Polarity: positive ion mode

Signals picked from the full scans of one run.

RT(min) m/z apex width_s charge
4.36 611.118 2.0e1 4 -
4.38 171.988 7.1e0 4 -
4.39 100.017 5.1e0 4 -
4.40 518.180 1.7e1 4 -
4.40 493.019 4.9e0 5 -
4.41 141.961 3.5e1 18 -
4.41 105.035 3.1e1 3 -
4.42 128.956 4.0e1 4 -
4.42 158.007 1.5e1 4 -
4.43 793.125 1.0e1 5 -
4.43 788.654 8.6e0 4 -
4.43 143.962 6.1e0 7 -
4.44 1302.118 4.2e1 3 -
4.44 1271.199 4.1e1 2 -
4.44 841.054 3.6e1 4 -
4.44 663.083 2.2e1 3 -
4.44 102.039 6.1e0 7 -
4.45 840.061 2.7e1 4 -
4.45 156.964 7.7e0 5 -
4.46 171.992 9.3e0 5 -
4.46 115.965 9.1e0 7 -
4.47 111.023 3.4e1 24 -
4.48 112.017 1.9e1 5 -
4.48 736.683 1.7e1 5 -
4.50 496.190 2.8e1 4 -
4.50 737.035 2.4e1 5 -
4.50 157.999 1.5e1 6 -
4.51 737.024 2.9e1 5 -
4.53 593.111 1.7e1 4 -
4.53 235.181 6.7e0 4 -
4.54 111.022 2.7e1 4 -
4.54 358.288 1.6e1 4 -
4.54 143.956 6.1e0 4 -
4.55 596.121 3.9e1 5 -
4.55 145.932 1.2e1 5 -
4.58 115.969 1.4e1 8 -
4.58 154.996 1.2e1 4 -
4.58 102.015 6.1e0 4 -
4.59 141.964 3.8e1 3 -
4.60 611.116 1.6e1 5 -
